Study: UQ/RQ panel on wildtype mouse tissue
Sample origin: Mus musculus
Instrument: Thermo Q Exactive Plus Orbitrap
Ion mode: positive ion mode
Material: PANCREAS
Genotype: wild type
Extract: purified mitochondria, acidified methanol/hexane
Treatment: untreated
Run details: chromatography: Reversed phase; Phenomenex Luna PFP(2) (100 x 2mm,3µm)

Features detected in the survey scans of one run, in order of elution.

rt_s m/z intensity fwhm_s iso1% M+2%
157 779.563 2.6e4 7 - -
157 815.542 4.9e4 1 - -
157 820.553 4.1e4 1 - -
157 740.522 3.7e4 1 61 -
157 832.243 2.8e4 7 - -
157 933.534 2.7e4 10 - -
158 600.497 2.2e4 1 - -
158 764.622 8.2e4 1 - -
158 842.660 6.1e4 4 - -
158 952.774 3.9e4 27 - -
158 843.524 3.1e4 7 - -
158 649.453 2.7e4 8 - -
158 924.733 3.9e4 7 - -
158 878.548 2.7e4 2 - -
158 886.760 3.3e4 10 - -
158 868.524 2.8e4 1 - -
158 944.492 2.2e4 15 - -
158 874.726 7.8e4 28 - -
158 902.748 7.5e4 28 - -
158 898.725 2.2e4 11 - -
158 815.563 3.7e4 2 - -
158 775.547 3.3e4 5 - -
159 897.709 2.4e4 7 - -
159 685.495 2.3e4 2 - -
159 729.553 2.2e4 4 - -
159 857.586 5.2e4 7 - -
159 758.343 4.1e4 17 - -
159 860.521 3.3e4 4 - -
159 721.564 3.0e4 2 - -
159 865.534 2.2e4 6 - -
159 927.759 8.3e4 28 - -
159 731.586 4.2e4 9 - -
159 864.645 3.8e4 7 - -
159 743.555 3.4e4 1 - -
159 868.540 3.1e4 1 - -
159 953.776 2.4e4 24 - -
159 685.482 2.3e4 6 - -
159 881.591 2.2e4 2 - -
159 681.484 2.1e4 9 - -
159 722.494 2.5e4 1 - -
159 850.542 3.2e4 4 - -
159 821.540 2.7e4 1 - -
159 621.508 8.0e4 8 - -
159 949.742 2.3e4 3 - -
160 798.528 8.5e4 6 - -
160 800.550 2.6e4 1 - -
160 648.452 4.6e4 8 - -
160 708.484 2.6e4 3 - -
160 825.570 2.2e4 1 - -
160 912.559 3.0e4 3 - -
160 854.578 3.6e4 2 - -
160 824.542 5.1e4 3 - -
160 820.549 4.5e4 1 - -
160 877.557 2.9e4 2 - -
161 842.686 6.7e4 4 - -
161 823.533 5.0e4 8 - -
161 875.730 4.7e4 28 34 -
161 862.513 2.8e4 1 - -
161 868.525 3.4e4 5 - -
161 872.538 2.2e4 2 - -
161 932.531 2.2e4 2 - -
161 878.568 2.6e4 4 - -
161 818.581 7.7e4 1 - -
161 912.571 3.0e4 1 - -
161 916.524 2.1e4 1 - -
162 886.559 4.2e4 2 - -
162 861.520 2.5e4 2 - -
162 940.772 2.1e4 15 - -
162 903.569 2.6e4 7 - -
162 843.517 2.7e4 2 - -
162 842.659 6.3e4 7 - -
162 866.656 2.8e4 1 - -
162 864.521 2.5e4 5 - -
162 881.597 2.4e4 2 - -
162 930.605 2.1e4 6 - -
162 865.546 2.2e4 1 - -
163 706.538 3.4e4 24 - -
163 932.521 2.4e4 5 - -
163 912.562 3.2e4 1 - -
163 798.584 4.3e4 3 - -
163 839.551 4.1e4 3 - -
163 846.634 2.9e4 3 - -
163 862.520 2.6e4 2 - -
163 866.684 3.7e4 1 - -
163 908.611 2.1e4 4 - -
164 860.501 4.5e4 8 - -
164 877.565 3.4e4 3 - -
164 928.768 2.8e4 4 - -
164 799.542 2.6e4 1 - -
164 798.601 4.2e4 1 - -
164 759.212 4.6e4 13 - -
164 903.592 3.3e4 4 - -
164 820.591 3.0e4 1 - -
164 600.510 2.7e4 6 - -
164 933.537 2.4e4 10 - -
164 846.612 2.3e4 5 - -
164 858.504 8.5e4 5 - -
164 881.613 2.8e4 4 - -
164 839.559 6.1e4 2 - -
164 865.565 2.2e4 2 - -
